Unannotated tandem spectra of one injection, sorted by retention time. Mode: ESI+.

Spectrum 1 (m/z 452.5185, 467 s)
108.056:8 199.120:12 221.028:10 285.332:9 298.344:9 311.258:9 370.285:9 393.192:9 415.286:8 452.512:100

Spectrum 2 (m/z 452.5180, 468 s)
80.949:7 119.084:6 128.161:8 133.089:10 229.122:6 318.189:6 320.275:9 450.340:6 450.379:6 452.520:100

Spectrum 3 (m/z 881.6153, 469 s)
314.756:8 362.017:7 371.167:6 411.379:6 431.990:6 505.855:8 607.411:6 877.642:10 879.537:10 881.617:100

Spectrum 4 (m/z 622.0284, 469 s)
175.134:12 186.964:9 204.151:9 301.208:9 321.842:9 413.976:14 455.989:10 540.000:9 558.009:10 622.030:100

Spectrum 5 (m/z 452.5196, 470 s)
107.048:4 198.089:3 228.119:11 229.121:3 242.860:4 283.174:5 360.368:4 394.283:2 450.465:4 452.518:100

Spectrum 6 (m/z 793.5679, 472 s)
114.136:4 233.090:5 241.189:6 282.179:6 313.110:5 535.244:6 589.429:4 687.388:5 790.005:5 793.567:100

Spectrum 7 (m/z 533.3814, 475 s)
140.065:2 228.119:2 228.141:2 254.283:2 321.116:2 336.863:2 489.301:4 531.358:3 531.486:3 533.381:100

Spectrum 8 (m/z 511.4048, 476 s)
117.095:20 127.150:32 128.140:16 133.089:18 228.123:15 229.118:20 261.219:100 307.850:15 319.263:18 385.235:15

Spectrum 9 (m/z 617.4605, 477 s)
123.075:3 145.121:3 185.129:2 272.810:2 319.237:2 392.287:2 443.962:3 615.467:2 615.738:2 617.459:100

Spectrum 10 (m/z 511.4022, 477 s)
181.064:12 189.982:11 222.157:12 229.230:12 250.182:15 256.266:14 261.219:100 282.298:12 319.261:32 320.278:13

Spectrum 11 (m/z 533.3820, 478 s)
82.944:2 99.082:2 244.164:2 298.343:2 407.246:2 447.269:2 457.855:1 530.287:2 531.347:3 533.381:100

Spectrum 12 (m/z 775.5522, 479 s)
117.093:5 164.919:5 196.870:5 228.131:5 234.013:5 301.251:5 547.346:5 607.370:5 772.526:10 775.553:100

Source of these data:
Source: Homo sapiens
Instrument: maXis
Preparation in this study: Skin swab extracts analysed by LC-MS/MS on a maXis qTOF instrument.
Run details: material: skin swab extract
Project: skin swabs
MassIVE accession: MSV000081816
